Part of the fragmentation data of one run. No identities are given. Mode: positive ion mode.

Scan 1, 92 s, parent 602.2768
mass,INTENSITY
86.0118,83
102.0108,25
143.0448,115
143.0828,52
145.0244,40
155.0489,31
171.0448,511
171.0822,31
172.0480,25
187.0419,68
188.0739,33
191.0381,265
214.0941,98
215.0921,29
228.0728,32
242.0911,452
243.0947,65
244.1018,30
247.0892,42
260.1012,43
262.0836,167
263.0887,34
299.1214,28
318.1154,47
319.1112,77
357.1271,171
358.1327,52
384.2112,48
412.2125,57
414.1497,54
415.1477,28
417.1772,71
432.1653,1000
433.1660,248
434.1727,47
602.2839,26

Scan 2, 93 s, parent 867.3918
mass,INTENSITY
155.0511,53
171.0424,59
172.0448,26
187.0445,23
244.1075,56
284.1056,45
286.1301,24
301.1295,29
318.1172,75
332.1303,37
335.1538,23
339.1169,30
341.1308,24
381.1659,27
414.1936,78
436.2024,24
438.1962,107
454.1869,76
455.1886,36
510.2105,56
511.2465,706
512.2487,243
513.2534,44
556.0967,24
568.2704,85
606.2890,40
607.2867,28
624.2622,96
675.2915,23
681.3209,1000
682.3228,375
683.3280,78
810.3734,37
849.3793,36
864.3605,24
867.3925,625

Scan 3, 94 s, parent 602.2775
mass,INTENSITY
70.0125,25
86.0113,112
86.0489,26
129.0261,35
143.0450,120
143.0803,77
145.0239,27
155.0447,22
171.0438,443
172.0466,39
173.0603,52
187.0430,33
188.0757,36
191.0367,248
192.0409,37
214.0916,101
242.0910,514
243.0936,91
244.0701,27
247.0862,26
262.0841,148
263.0844,37
299.1188,25
301.0982,24
318.1151,47
319.1070,73
320.1140,23
357.1270,217
358.1329,56
384.2136,47
412.2116,36
414.1488,51
417.1764,56
432.1637,1000
433.1670,213
434.1749,40

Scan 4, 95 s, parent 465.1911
mass,INTENSITY
67.9956,35
83.9960,30
86.0117,278
102.0089,41
120.0400,346
121.0481,26
127.0453,30
129.0658,31
130.0121,95
133.0249,32
141.0253,28
142.0150,29
143.0457,243
144.0491,34
145.0249,30
148.0258,121
155.0477,68
167.0561,31
170.0144,34
171.0451,370
187.0441,42
187.0788,28
189.0572,51
199.0792,33
205.0543,208
217.0593,27
233.1029,87
255.0814,29
261.1019,83
300.1026,29
318.1148,1000
319.1106,105
339.1057,34
440.1772,26
463.2150,58
465.1912,132

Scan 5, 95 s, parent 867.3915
mass,INTENSITY
155.0470,40
171.0497,52
211.0782,22
215.1160,28
244.1064,23
268.1142,28
284.1052,30
318.1166,54
319.1110,32
332.1225,31
339.1548,24
341.1333,27
357.1227,32
381.1653,25
414.1864,106
415.1951,25
426.1897,25
436.2050,27
438.1898,76
454.1865,52
510.2079,22
511.2471,649
512.2482,115
549.2249,21
567.2427,42
568.2747,54
569.2737,43
606.2851,69
624.2606,31
681.3220,1000
682.3261,378
683.3303,106
792.3585,40
793.3651,25
849.3905,38
867.3936,613

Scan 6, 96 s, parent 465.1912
mass,INTENSITY
83.9968,29
86.0122,434
87.9918,34
102.0150,45
114.0132,28
120.0398,395
121.0421,80
129.0262,35
129.0639,59
130.0115,70
139.0500,27
142.0183,41
143.0440,261
144.0490,32
147.0418,29
148.0253,93
159.0452,46
170.0155,27
171.0438,367
172.0477,38
187.0433,116
189.0582,29
195.0453,27
205.0544,293
211.0788,27
215.1131,25
233.1047,183
261.1042,43
272.1053,56
300.1034,66
318.1145,1000
319.1169,174
320.1198,31
373.1664,30
463.1794,30
465.1884,126

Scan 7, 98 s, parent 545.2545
mass,INTENSITY
70.0115,52
86.0119,207
86.0480,176
127.0477,48
133.0229,91
134.0064,46
143.0459,238
148.0233,45
157.0233,63
159.0394,61
171.0447,255
172.0470,50
173.0569,45
175.0441,49
185.0628,52
187.0791,78
189.0592,56
199.0791,42
201.0965,47
202.0544,39
203.0371,85
205.0546,146
213.0615,147
215.1147,41
228.0751,87
230.0517,230
230.0892,546
231.0908,73
247.1045,57
260.1113,44
300.1052,101
318.1151,1000
319.1175,167
368.1097,46
432.1725,46
543.2557,43

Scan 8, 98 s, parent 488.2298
mass,INTENSITY
67.9974,31
70.0129,18
86.0122,322
86.0473,69
87.0153,18
115.0452,15
129.0633,24
130.0094,15
132.0632,16
143.0456,329
143.0818,173
144.0497,24
144.0851,17
147.0404,20
148.0247,58
155.0454,22
159.0414,19
171.0450,412
171.0816,15
172.0498,49
173.0601,16
187.0413,32
189.0582,28
198.0963,16
205.0563,225
206.0604,25
226.0958,22
258.0830,18
259.0743,16
272.1040,30
276.1018,16
300.1030,45
318.1151,1000
319.1181,152
320.1161,34
373.1598,23

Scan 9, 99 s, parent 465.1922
mass,INTENSITY
86.0119,311
102.0111,31
110.0267,28
120.0406,453
121.0412,25
127.0459,35
128.0304,21
130.0121,59
136.0383,43
143.0465,303
143.0804,21
144.0471,20
148.0238,65
155.0454,23
170.0158,69
171.0454,362
187.0434,39
189.0590,97
205.0564,255
206.0587,44
223.0791,23
231.0453,25
233.1038,116
242.0921,39
261.1008,111
262.1024,45
300.1054,43
310.0775,25
318.1144,1000
319.1192,160
320.1149,31
336.1374,26
351.1055,22
370.1173,20
402.1155,30
465.1966,49

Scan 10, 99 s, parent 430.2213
mass,INTENSITY
70.0122,57
86.0120,479
86.0478,111
90.0053,35
102.0106,48
116.0302,30
127.0473,21
129.0633,50
130.0091,40
139.0517,27
141.0627,21
143.0452,281
143.0809,190
144.0569,27
147.0398,72
155.0493,19
157.0607,19
159.0450,34
171.0452,433
171.0824,26
172.0480,55
183.1198,26
189.0554,35
211.0811,20
242.0947,36
260.1037,1000
261.1059,109
268.1108,40
275.0839,28
299.9911,23
302.1535,23
305.0417,26
337.1010,21
341.1143,24
342.0845,21
368.1250,25

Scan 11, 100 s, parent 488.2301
mass,INTENSITY
83.9945,39
86.0118,420
86.0480,48
87.0151,29
102.0099,53
129.0284,36
129.0632,52
130.0128,24
132.0648,30
143.0455,314
143.0807,216
144.0473,39
144.0867,35
148.0241,82
155.0455,32
159.0428,53
171.0445,521
171.0799,27
172.0471,66
187.0380,42
189.0605,49
197.1008,24
205.0552,344
209.0688,29
226.0951,39
229.1312,24
244.1091,25
247.1058,32
272.1071,26
300.1020,39
302.1498,25
318.1154,1000
319.1162,189
320.1187,53
358.1273,38
373.1638,29

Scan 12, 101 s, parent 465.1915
mass,INTENSITY
86.0126,393
87.0149,23
102.0115,58
114.0132,32
120.0403,425
121.0444,67
129.0613,28
130.0123,117
136.0379,57
141.0307,29
143.0453,253
144.0486,19
148.0268,72
155.0487,29
159.0423,21
170.0136,39
171.0445,419
172.0484,65
187.0428,51
189.0592,74
205.0553,202
206.0578,38
227.0419,22
233.1042,119
261.1036,97
286.0829,19
289.0928,24
300.1010,26
310.1225,20
318.1147,1000
319.1197,131
320.1158,38
328.0988,23
330.1256,41
402.1131,20
465.1907,142

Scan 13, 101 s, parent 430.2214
mass,INTENSITY
67.9970,26
83.9952,18
84.0316,22
86.0119,382
86.0480,67
87.0149,16
102.0108,34
104.9895,19
120.0428,17
127.0480,22
143.0451,390
143.0815,247
144.0474,40
144.0865,41
147.0405,100
148.0242,17
149.0241,16
155.0482,29
159.0438,34
169.0629,24
171.0443,440
171.0782,24
172.0482,46
173.0222,17
189.0557,40
201.0959,17
211.1160,21
228.1185,22
242.0897,20
260.1026,1000
261.1040,107
262.1057,21
300.0997,19
323.0801,22
330.1861,23
359.1091,16

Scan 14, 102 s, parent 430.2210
mass,INTENSITY
70.0128,30
86.0117,361
86.0490,98
87.0142,25
127.0483,31
129.0305,15
134.0087,13
141.0296,18
141.0662,24
142.0118,15
143.0453,291
143.0816,181
144.0520,15
144.0843,16
147.0410,98
153.0293,18
158.0612,12
159.0443,12
171.0450,360
171.0802,14
172.0482,50
173.0608,16
183.1224,18
186.0606,13
211.0305,14
211.1154,16
242.0896,30
244.1040,15
245.0865,20
260.1036,1000
261.1058,85
262.1106,14
299.0389,12
312.1580,12
313.0650,15
317.0743,12

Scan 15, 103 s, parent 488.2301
mass,INTENSITY
67.9976,33
86.0126,248
86.0488,122
115.0458,33
129.0278,100
129.0636,36
130.0118,64
143.0447,350
143.0813,232
144.0474,32
147.0397,43
148.0250,42
153.0334,39
155.0457,45
171.0453,331
172.0359,36
183.1178,45
187.0417,91
187.0741,32
189.0620,49
199.0428,34
199.0788,50
205.0558,214
206.0596,59
225.1027,33
226.0967,52
229.1319,218
259.0725,40
277.0835,30
300.0977,47
318.1140,1000
319.1183,168
328.2018,31
358.1258,189
373.1559,31
486.2484,33

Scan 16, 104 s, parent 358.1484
mass,INTENSITY
70.0117,37
73.9725,114
83.9958,408
84.0321,30
86.0483,797
87.0510,57
87.9923,170
102.0122,34
104.9893,149
113.0295,30
115.9916,167
119.0515,17
129.0282,135
134.0066,381
140.0465,17
141.0295,138
141.0665,17
142.0325,22
152.0724,47
155.0456,28
159.0426,25
163.0410,149
171.0448,24
181.0679,51
197.1005,1000
198.1050,112
199.0855,18
211.0844,26
213.0540,23
225.0994,31
229.0924,19
229.1297,23
247.1068,43
249.0610,18
270.0793,17
292.9760,28

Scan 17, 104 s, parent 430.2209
mass,INTENSITY
70.0130,26
83.9950,29
84.0302,14
86.0123,366
86.0489,39
98.0164,14
102.0102,14
116.0292,19
120.0406,12
129.0616,22
143.0453,315
143.0822,209
144.0491,16
144.0880,20
147.0399,126
147.0763,12
155.0466,27
159.0449,22
171.0448,373
171.0805,13
172.0498,22
173.0617,17
183.1192,45
187.0412,16
189.0581,25
196.0396,12
211.1222,16
212.1195,13
226.0986,18
242.0904,26
260.1034,1000
261.1054,129
316.0974,13
331.1891,16
369.0975,13
427.2502,39

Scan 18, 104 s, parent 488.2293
mass,INTENSITY
70.0143,110
83.9949,94
86.0115,355
86.0486,85
102.0104,202
127.0450,52
129.0269,422
129.0639,51
130.0131,79
132.0648,65
143.0452,287
143.0809,168
147.0411,78
148.0288,147
171.0447,451
172.0465,67
173.0603,54
181.0654,72
182.0140,66
183.1191,76
189.0590,83
199.0468,70
205.0552,277
226.0917,86
229.1301,760
230.1328,55
239.0694,54
240.0736,79
258.0876,64
259.0736,63
300.1041,78
318.1135,1000
319.1148,57
340.0926,53
358.1229,358
396.1164,90

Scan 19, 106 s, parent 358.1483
mass,INTENSITY
70.0150,31
73.9725,85
83.9957,517
84.0321,25
84.9980,39
86.0482,881
87.0504,38
87.9919,205
95.9994,16
104.9899,118
113.0287,51
115.9930,151
129.0260,82
130.0248,16
134.0067,475
136.0392,16
141.0301,127
141.0665,82
142.0310,24
143.9599,19
152.0730,48
155.0477,48
157.9786,17
163.0433,188
169.0699,28
181.0672,53
197.1000,1000
198.1043,106
199.0802,40
211.0806,71
225.0967,38
226.1012,26
229.1286,37
230.0699,18
247.1057,48
297.1054,22

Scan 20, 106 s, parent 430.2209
mass,INTENSITY
70.0151,21
86.0118,278
86.0489,83
98.0172,22
102.0105,23
110.0294,17
127.0499,24
129.0639,19
133.0215,17
141.0305,20
143.0450,298
143.0814,209
144.0514,23
144.0844,30
147.0399,127
153.0268,21
155.0472,24
171.0444,388
171.0782,16
172.0482,32
183.0541,16
183.1202,58
187.0449,30
189.0563,23
211.1133,20
214.0896,32
242.0922,31
259.0768,21
260.1028,1000
261.1064,107
264.0363,17
268.1149,24
318.1136,41
342.0876,17
427.2503,31
428.2460,20

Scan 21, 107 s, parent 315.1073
mass,INTENSITY
83.9983,68
98.9316,92
102.0114,74
104.9892,613
120.0387,90
130.0104,64
148.0247,71
149.0248,1000
150.0271,52
171.0467,44
217.0243,41
292.9684,150

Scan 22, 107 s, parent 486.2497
mass,INTENSITY
70.0135,65
86.0112,115
102.0115,100
129.0265,448
129.0618,52
130.0111,52
132.0648,38
143.0469,148
143.0813,46
147.0401,114
148.0227,48
167.0524,37
171.0459,204
181.0652,42
182.0152,40
183.1184,41
201.0939,51
205.0538,125
209.0642,64
212.0768,38
213.0599,45
215.1140,61
223.0428,38
229.1311,1000
230.1326,100
239.0777,38
240.0734,114
241.0609,75
242.0887,39
258.0867,120
318.1165,316
329.1710,37
358.1252,292
359.1288,46
373.1595,52
396.1173,53

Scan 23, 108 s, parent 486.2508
mass,INTENSITY
70.0119,108
83.9958,72
86.0127,100
86.0487,90
102.0109,73
127.0483,43
129.0264,352
129.0638,56
143.0443,79
143.0807,53
147.0412,135
148.0237,67
167.0490,43
171.0428,99
178.0208,37
183.1215,39
187.0787,51
195.0494,40
197.1029,56
199.0443,35
215.1129,96
223.0479,66
229.1302,1000
230.0905,35
230.1323,99
240.0727,98
241.0630,43
242.0891,34
244.1084,36
258.0883,69
302.1564,63
318.1138,255
340.1024,48
358.1231,225
359.1225,55
396.1135,39

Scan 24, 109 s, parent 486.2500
mass,INTENSITY
70.0129,141
83.9961,158
86.0117,128
86.0483,75
101.0264,39
102.0118,147
129.0266,305
129.0622,95
130.0135,44
143.0443,93
147.0410,216
148.0437,50
167.0465,41
171.0445,177
181.0685,52
183.1182,90
185.0627,38
197.0980,87
199.0433,35
206.0142,54
209.0652,40
212.0753,35
215.1139,190
223.0505,44
229.1311,1000
230.1338,96
240.0755,78
243.1108,76
244.1071,42
247.1068,87
258.0875,85
302.1539,39
318.1131,260
340.1057,72
358.1250,204
396.1144,35

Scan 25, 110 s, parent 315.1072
mass,INTENSITY
70.0132,29
83.9962,48
86.0477,42
98.9303,116
104.9883,396
105.9920,42
116.9461,50
120.0419,44
142.0498,40
149.0248,1000
150.0287,122
151.0350,37
152.9712,52
176.9595,37
197.1020,42
215.1145,30
231.0455,38
271.0390,30
274.9562,48
292.9666,39

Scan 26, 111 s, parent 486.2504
mass,INTENSITY
70.0130,101
83.9969,119
84.0334,42
86.0107,59
86.0482,188
102.0100,218
129.0275,358
129.0636,81
143.0488,92
143.0802,53
147.0399,304
148.0251,164
155.0486,45
171.0464,94
181.0667,46
182.0153,60
183.1181,75
195.0459,53
197.1008,131
199.0414,49
212.0744,51
215.1128,550
216.1162,71
225.1001,46
226.0967,62
229.1314,1000
230.1324,162
240.0750,85
243.1103,133
244.1089,47
245.0905,53
247.1078,94
258.0872,43
302.1515,69
318.1147,156
358.1287,212

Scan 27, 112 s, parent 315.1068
mass,INTENSITY
83.9959,65
98.9300,101
104.9898,313
114.0498,28
116.9446,38
129.0291,33
130.0105,104
130.0581,35
134.9564,39
142.0501,96
148.0196,31
149.0247,1000
150.0294,127
176.0377,35
176.9566,30
194.9697,33
197.0988,30
274.9572,63
292.9643,48

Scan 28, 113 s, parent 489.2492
mass,INTENSITY
72.0297,51
83.9959,175
86.0486,271
102.0109,130
129.0267,282
129.0618,67
130.0126,104
143.0461,79
147.0414,76
148.0247,280
170.0837,69
171.0458,287
182.0156,207
183.1182,53
185.1385,77
189.0575,49
195.0453,53
197.1005,233
198.1027,61
205.0534,60
215.1128,1000
216.1171,107
225.0995,97
229.1302,1000
230.1330,152
242.0815,61
243.1128,292
244.1151,70
247.1059,375
263.0488,75
318.1132,162
319.1195,52
340.1040,65
358.1251,220
427.2161,70
487.1705,257

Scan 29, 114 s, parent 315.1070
mass,INTENSITY
72.0302,45
83.9961,136
86.0488,31
94.9976,34
98.9314,85
102.0121,45
104.9901,462
116.9436,100
120.0420,40
130.0114,56
142.0503,73
148.0244,40
149.0251,1000
150.0284,82
182.9915,37
194.9693,64
197.1005,38
274.9562,33
292.9653,38

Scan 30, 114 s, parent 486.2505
mass,INTENSITY
70.0121,198
72.0300,61
83.9953,86
86.0118,92
86.0499,208
102.0106,163
129.0271,267
129.0631,57
147.0411,157
148.0262,308
167.0477,90
170.0877,51
171.0459,124
183.1189,106
185.1354,78
195.0470,63
197.0984,128
209.0642,56
213.0586,50
215.1140,1000
216.1150,94
225.0959,55
226.0584,50
229.1308,842
230.1313,93
240.0735,50
241.0592,55
242.0914,50
243.1116,276
247.1074,384
258.0863,101
318.1116,104
358.1260,257
359.1288,105
396.1167,106
486.2516,73

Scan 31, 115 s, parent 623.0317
mass,INTENSITY
287.9272,38
289.9258,44
291.9198,39
331.9387,91
351.9454,78
353.9423,38
393.9615,154
413.9674,112
415.9636,112
455.9798,151
475.9868,173
477.9835,376
478.9792,45
540.0031,865
541.0081,91
558.0140,315
623.0319,1000

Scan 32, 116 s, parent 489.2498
mass,INTENSITY
70.0135,48
72.0302,79
83.9956,120
86.0100,61
86.0487,194
102.0105,139
129.0268,198
129.0626,60
143.0438,56
147.0412,75
148.0243,273
149.0260,55
170.0863,39
171.0451,197
181.0296,51
182.0125,188
183.1176,61
185.1368,79
189.0586,68
197.1006,251
201.0964,41
205.0561,44
215.1131,1000
216.1167,119
225.0991,90
229.1310,615
230.1340,66
242.0889,49
243.1115,243
247.1070,336
248.1080,41
263.0465,52
318.1136,103
358.1251,105
359.1294,61
487.1727,161

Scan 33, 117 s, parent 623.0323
mass,INTENSITY
289.9253,59
331.9393,83
351.9481,76
353.9432,39
393.9601,195
395.9550,41
413.9666,125
415.9621,125
455.9792,144
457.9770,44
475.9870,182
477.9830,337
478.9814,37
540.0027,873
541.0048,110
558.0150,259
623.0325,1000

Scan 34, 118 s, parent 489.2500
mass,INTENSITY
83.9946,118
86.0124,93
86.0485,361
102.0098,230
127.0492,84
129.0274,252
130.0102,89
143.0436,102
147.0406,78
148.0228,239
154.0131,75
157.0625,73
167.0525,81
171.0449,244
173.0253,87
182.0137,240
185.1379,88
189.0612,100
197.0993,442
198.1056,106
205.0570,83
215.1123,1000
216.1152,365
225.0991,195
229.1306,839
230.1313,193
240.0778,90
242.0886,100
243.1119,330
244.1077,73
247.1062,468
248.1090,110
263.0468,163
268.1192,108
358.1277,170
487.1816,132

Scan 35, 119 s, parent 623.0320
mass,INTENSITY
289.9266,52
331.9394,85
351.9467,79
353.9420,36
393.9596,159
413.9666,89
415.9635,125
455.9810,133
457.9730,51
475.9877,189
477.9825,324
540.0020,824
541.0063,86
558.0130,305
623.0318,1000

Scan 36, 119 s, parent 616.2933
mass,INTENSITY
70.0122,50
86.0482,108
129.0621,56
143.0447,56
143.0831,58
171.0450,603
173.0231,183
188.0738,98
199.0456,46
203.1118,106
244.0706,85
247.0889,347
248.0912,53
256.1451,245
284.1413,461
285.1444,65
312.1398,43
318.1125,127
355.1847,52
369.1652,72
373.1975,1000
374.1992,160
386.1620,51
393.9625,49
396.1394,54
414.1519,135
415.1588,54
444.2406,41
455.9795,40
475.9942,49
477.9823,83
499.2447,112
527.2428,117
540.0035,151
558.0153,48
616.2893,86

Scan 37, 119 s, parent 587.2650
mass,INTENSITY
70.0133,392
72.0278,126
116.0278,109
127.0465,334
155.0474,259
169.0288,174
171.0454,213
175.0754,110
187.0412,232
187.0775,608
199.0787,463
227.0783,1000
228.0809,197
238.0961,111
244.1092,119
256.0698,94
266.0942,477
267.0992,106
272.1007,149
284.1061,737
286.1203,341
341.1361,145
367.1492,346
383.1848,246
385.1606,147
395.1479,264
396.1597,118
401.1953,840
402.1998,212
413.1588,151
418.1814,134
452.1697,235
458.2251,120
470.1846,169
558.0120,298
587.2584,288

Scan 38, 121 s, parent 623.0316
mass,INTENSITY
287.9298,40
289.9244,65
331.9389,93
351.9462,81
353.9421,49
393.9598,194
395.9551,40
413.9664,112
415.9621,138
455.9804,183
457.9750,53
475.9864,181
477.9832,361
478.9847,40
540.0027,913
541.0048,101
558.0140,319
559.0145,47
623.0316,1000

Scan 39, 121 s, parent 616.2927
mass,INTENSITY
86.0124,75
86.0486,99
129.0635,89
143.0452,114
150.0230,84
171.0445,781
171.0813,106
172.0485,73
173.0245,196
181.0669,62
188.0737,75
189.0577,62
203.1111,147
209.0672,87
240.1110,148
244.0709,132
247.0890,938
248.0909,133
256.1434,275
284.1422,497
285.1444,76
286.1219,65
312.1400,68
318.1137,108
351.1559,89
357.1282,63
369.1652,170
373.1966,1000
374.1974,224
386.1561,69
414.1528,155
444.2382,72
499.2481,150
527.2408,204
540.0039,95
616.2907,141

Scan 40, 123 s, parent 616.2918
mass,INTENSITY
70.0128,42
86.0122,42
86.0493,78
129.0632,124
143.0448,44
150.0229,94
171.0446,455
171.0811,48
173.0238,109
181.0678,48
188.0735,48
203.1122,83
209.0649,76
222.0983,59
240.1120,158
244.0701,47
247.0889,1000
248.0923,113
249.0860,52
256.1448,144
284.1421,259
285.1442,50
286.1226,53
318.1149,36
351.1528,112
358.1316,37
369.1663,191
370.1715,36
373.1961,542
374.2016,124
414.1530,98
466.2237,39
499.2461,70
527.2445,91
540.0015,50
616.2874,108

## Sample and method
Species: Pseudomonas fluorescens
Acquired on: impact HD
Setting: growth temperature 30 C
Medium: DSMZ medium 514
Extract: water
Strain: DSM 106121
Data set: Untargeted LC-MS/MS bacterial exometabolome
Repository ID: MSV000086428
